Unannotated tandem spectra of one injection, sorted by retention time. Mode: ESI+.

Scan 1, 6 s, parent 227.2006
55.026	11
62.911	11
70.042	9
100.111	101
106.878	11
108.067	12
120.925	10
129.846	13
129.855	10
189.937	10
199.074	11
199.111	25
209.164	83
227.199	999

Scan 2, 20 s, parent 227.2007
66.893	13
72.077	14
100.112	107
108.099	13
125.877	16
152.084	13
167.069	23
176.809	14
182.842	24
191.104	12
209.165	92
227.200	999

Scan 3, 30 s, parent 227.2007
83.113	14
83.980	14
100.016	14
100.111	106
196.020	21
199.076	28
199.110	16
200.115	14
209.164	95
215.971	14
221.922	15
227.201	999

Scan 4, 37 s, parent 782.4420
80.947	267
82.944	90
138.906	44
140.903	23
196.864	241
198.861	285
200.858	71
254.823	587
256.820	999
258.817	376
260.813	27
312.781	137
314.778	342
316.775	189
370.740	85
372.737	310
374.733	249
376.729	39
430.695	120
432.692	135
434.689	34
490.652	35

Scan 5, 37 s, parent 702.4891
80.947	487
82.944	169
138.906	55
196.864	148
198.861	210
232.828	57
234.825	117
236.823	71
252.836	91
254.821	179
256.820	346
258.816	157
290.786	284
292.784	999
294.781	740
296.778	134
348.745	64
350.742	308
352.739	321
354.736	70
408.701	57
410.697	92

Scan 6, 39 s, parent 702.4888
80.947	508
82.944	178
138.906	61
196.864	174
198.861	209
200.858	69
232.828	61
234.825	137
236.822	73
252.835	79
254.821	176
256.819	354
258.816	144
290.786	289
292.784	999
294.780	796
296.777	131
348.744	62
350.742	293
352.739	336
354.735	93
410.697	84

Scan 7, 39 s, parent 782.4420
80.947	275
82.944	83
138.906	40
196.864	230
198.861	280
200.858	66
254.823	592
256.820	999
258.817	380
260.814	31
312.781	140
314.778	325
316.775	194
318.771	26
370.740	75
372.737	320
374.733	242
376.727	36
430.695	117
432.691	130
434.685	34
488.650	27

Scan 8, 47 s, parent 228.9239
69.014	350
71.033	325
73.984	369
80.947	683
91.985	348
110.854	426
113.997	346
127.935	433
148.907	406
156.806	353
162.993	966
182.956	999
200.967	917
201.090	574
211.111	559
219.019	687
223.018	423

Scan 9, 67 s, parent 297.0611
122.071	18
147.050	10
191.076	50
217.091	999
225.134	35
226.118	18
235.102	155
251.104	17
258.118	14
261.123	14
277.149	11
279.098	40
279.133	41

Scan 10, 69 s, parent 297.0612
112.076	11
119.880	14
122.071	26
146.117	11
168.066	19
173.868	11
191.076	38
217.091	999
225.134	50
226.118	30
233.091	15
235.102	171
237.125	18
251.103	34
251.139	28
253.117	21
258.117	19
261.124	21
273.951	11
279.099	96
279.132	136
292.089	12

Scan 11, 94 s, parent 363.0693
86.034	11
94.984	5
97.028	5
142.938	14
202.758	5
203.051	9
210.072	5
243.119	56
275.137	6
283.113	25
285.082	6
299.096	7
301.112	7
303.098	5
317.110	29
319.127	13
335.123	9
345.064	9
345.103	49
345.143	16
346.091	9
363.067	999

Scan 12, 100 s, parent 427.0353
203.078	19
212.055	25
213.086	29
216.084	18
237.086	16
240.110	13
241.117	34
243.096	14
244.080	45
251.102	13
253.117	18
257.076	34
269.112	713
271.127	304
283.127	30
285.106	54
299.122	115
300.130	62
332.118	14
391.109	14
409.112	26
427.034	999

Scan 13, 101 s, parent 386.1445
52.069	177
80.002	223
122.120	204
125.876	241
210.158	999
241.079	244
252.071	625
253.075	274
254.076	750
266.103	263
271.092	346
278.214	220
306.144	581
322.090	419
322.123	222
324.106	229
332.114	258
350.084	235
350.124	370
368.095	604
368.130	624
368.165	579

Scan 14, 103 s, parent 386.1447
74.874	334
91.907	376
105.096	350
128.070	305
141.110	313
210.160	852
239.214	320
241.081	936
276.087	347
278.103	396
305.931	357
306.146	841
322.091	621
332.114	332
340.101	613
350.087	720
368.096	843
368.129	999
368.167	688
382.062	322

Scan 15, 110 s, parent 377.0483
231.082	12
297.091	999
319.099	20
331.127	16
333.105	10
333.144	12
359.081	14
359.122	51

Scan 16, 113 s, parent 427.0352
136.061	48
144.065	30
203.077	20
212.055	33
213.087	29
237.084	20
239.102	22
241.117	29
244.080	41
253.116	23
257.075	28
269.112	753
271.128	287
283.129	32
285.107	51
299.122	124
300.130	64
363.116	19
365.122	17
409.112	32
409.158	17
427.035	999

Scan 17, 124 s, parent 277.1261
120.077	16
166.085	29
231.113	37
232.095	7
233.127	8
259.114	585
277.124	999

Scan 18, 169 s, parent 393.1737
301.110	7
303.129	7
315.095	6
319.123	9
329.110	13
329.145	8
331.123	13
331.158	11
333.102	9
333.143	9
335.166	23
347.121	23
347.161	22
349.129	11
351.116	7
357.103	9
357.141	17
361.139	10
375.114	41
375.154	42
376.139	9
393.169	999

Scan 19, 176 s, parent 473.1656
73.028	19
86.096	19
89.059	36
99.043	12
111.043	44
133.085	35
137.059	13
151.075	11
155.069	40
163.074	14
181.047	16
191.069	14
195.063	11
269.251	13
321.121	257
349.169	149
393.141	176
393.195	999
427.144	19
455.137	60
456.122	20
469.547	11

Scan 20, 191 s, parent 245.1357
86.096	75
132.101	6
199.073	6
199.110	8
203.105	5
217.082	6
227.084	187
245.135	999

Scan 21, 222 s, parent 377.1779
229.121	11
257.116	13
271.094	14
271.130	16
285.109	14
295.132	18
299.126	13
303.124	11
313.111	29
313.143	25
315.124	12
317.106	15
317.138	16
319.171	32
331.123	25
331.153	23
341.102	11
341.140	22
345.105	14
359.120	39
359.154	67
377.173	999

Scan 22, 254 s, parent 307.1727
85.084	13
105.033	13
153.110	14
185.136	999
186.139	84
198.031	43
275.146	14
307.173	797

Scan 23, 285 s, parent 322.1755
112.075	226
149.070	83
153.078	82
165.065	104
167.081	137
181.096	113
183.076	392
232.120	213
233.128	78
241.134	59
259.144	152
260.151	440
261.159	148
277.154	336
286.153	81
287.138	240
288.146	64
289.141	142
304.165	904
305.149	410
305.174	154
322.173	999

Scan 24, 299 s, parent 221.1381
139.054	100
161.071	106
161.095	163
163.053	154
167.049	94
173.038	183
175.111	183
177.033	153
179.107	100
185.039	217
187.053	452
191.048	265
193.101	210
197.038	464
201.033	516
203.105	225
205.064	88
206.107	134
209.039	230
211.053	722
215.048	999
219.044	136

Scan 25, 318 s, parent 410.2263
154.085	8
177.053	5
310.174	10
354.242	9
372.253	13
373.255	6
392.215	109
410.226	999

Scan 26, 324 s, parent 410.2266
154.085	8
188.909	12
310.174	8
372.252	13
373.254	7
392.217	9
410.227	999

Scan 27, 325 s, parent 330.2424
167.082	14
330.242	999

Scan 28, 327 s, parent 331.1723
273.167	31
331.172	999

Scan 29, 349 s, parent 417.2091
273.166	18
292.118	8
345.187	604
346.190	35
353.177	10
355.187	8
371.181	10
373.159	8
381.170	7
399.174	14
399.206	9
417.205	999

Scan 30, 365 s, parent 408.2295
407.080	45
407.998	307
408.078	125
408.228	999

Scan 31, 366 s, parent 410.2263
129.027	5
154.086	12
164.106	9
208.133	6
236.164	6
310.173	8
372.251	9
373.256	5
410.226	999

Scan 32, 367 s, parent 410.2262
129.028	5
154.086	15
164.106	5
236.164	9
310.174	6
372.251	9
410.226	999

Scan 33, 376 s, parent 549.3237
424.256	13
426.272	8
477.265	156
478.270	23
491.280	15
549.331	999

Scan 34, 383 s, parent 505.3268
365.243	14
389.278	72
433.235	17
443.192	10
447.254	17
469.304	93
487.315	999
488.318	95
505.321	537

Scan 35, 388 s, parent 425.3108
289.199	999

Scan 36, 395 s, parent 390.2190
354.241	15
390.217	999

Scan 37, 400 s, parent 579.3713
578.358	104
579.369	999

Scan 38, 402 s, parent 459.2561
387.234	392
388.238	70
459.255	999

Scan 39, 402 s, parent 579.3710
578.358	102
579.370	999
579.482	28

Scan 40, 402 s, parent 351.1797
103.039	68
147.043	161
159.043	50
195.121	45
219.137	61
221.080	152
229.121	270
231.137	260
243.137	134
245.152	48
249.147	63
275.163	99
287.163	88
293.172	60
305.174	999
315.157	49
315.192	80
319.149	56
323.161	45
333.168	46
333.203	106
351.175	660

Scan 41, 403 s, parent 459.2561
264.231	5
387.234	379
388.237	78
459.255	999

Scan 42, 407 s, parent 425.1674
173.065	115
180.080	28
191.076	19
192.080	225
193.084	33
207.091	999
208.094	149
209.097	32
235.097	200
236.101	29
243.112	21
258.102	38
323.138	75
324.146	22
337.153	19
341.178	42
364.138	21
365.148	247
366.152	36
379.149	65
383.159	72
407.156	37

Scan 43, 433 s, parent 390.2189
69.932	12
75.992	12
87.882	11
95.979	12
146.821	14
149.887	12
164.107	16
187.855	11
259.074	12
281.337	12
318.333	14
354.240	40
387.713	13
390.217	999

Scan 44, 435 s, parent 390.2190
51.958	14
57.975	12
67.985	12
80.955	14
84.007	15
91.055	16
147.010	14
231.042	15
284.331	18
286.846	16
298.672	14
353.718	16
354.241	30
387.704	18
390.217	999

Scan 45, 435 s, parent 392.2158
159.116	7
164.106	7
354.241	22
355.245	18
392.216	999

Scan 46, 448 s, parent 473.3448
95.085	109
107.085	116
109.100	119
121.100	135
123.079	101
123.116	91
135.080	88
135.116	108
145.100	86
147.116	93
149.095	98
151.073	84
173.131	105
175.147	89
187.109	84
187.146	87
219.136	86
231.136	87
233.152	98
262.153	84
455.234	148
473.338	999

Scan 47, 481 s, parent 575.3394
503.317	339
504.320	82
575.337	999

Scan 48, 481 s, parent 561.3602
561.359	999

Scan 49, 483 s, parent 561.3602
561.360	999

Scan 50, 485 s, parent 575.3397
503.317	342
504.320	75
575.338	999

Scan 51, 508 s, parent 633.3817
184.069	10
343.169	10
385.220	6
401.211	6
443.261	6
503.319	8
561.359	437
562.362	106
633.380	999

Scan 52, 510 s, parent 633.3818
285.126	5
385.214	5
443.258	5
503.316	5
561.358	322
562.362	77
633.380	999

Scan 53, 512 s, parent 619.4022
619.400	999

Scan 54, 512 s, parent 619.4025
619.401	999

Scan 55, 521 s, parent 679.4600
679.458	999

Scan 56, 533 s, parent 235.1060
111.053	211
151.039	538
152.042	30
235.106	999

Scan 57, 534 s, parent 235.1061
111.053	178
151.039	455
152.042	5
235.105	999

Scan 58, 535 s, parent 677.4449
104.107	6
184.073	20
677.443	999

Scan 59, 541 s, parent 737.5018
737.499	999

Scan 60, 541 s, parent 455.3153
95.085	198
107.085	185
111.080	583
121.101	233
123.080	999
123.116	164
133.100	206
135.116	195
145.101	198
147.117	254
159.116	230
161.132	226
171.116	223
173.132	247
185.132	226
187.147	269
205.158	175
315.232	204
391.298	886
419.294	246
437.306	489
455.320	597

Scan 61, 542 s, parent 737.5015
737.499	999
737.612	29

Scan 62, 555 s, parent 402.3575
283.262	999
402.356	173

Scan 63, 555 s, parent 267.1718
81.070	31
95.085	79
109.101	64
121.101	41
135.116	59
149.132	39
197.131	41
211.112	48
211.148	42
221.133	51
223.149	30
225.128	71
225.162	50
233.037	43
239.143	58
239.180	30
249.128	59
249.165	72
249.185	48
249.220	47
261.034	35
267.174	999

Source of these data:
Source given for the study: environmental samples
Mass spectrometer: LTQ Orbitrap Elite
Study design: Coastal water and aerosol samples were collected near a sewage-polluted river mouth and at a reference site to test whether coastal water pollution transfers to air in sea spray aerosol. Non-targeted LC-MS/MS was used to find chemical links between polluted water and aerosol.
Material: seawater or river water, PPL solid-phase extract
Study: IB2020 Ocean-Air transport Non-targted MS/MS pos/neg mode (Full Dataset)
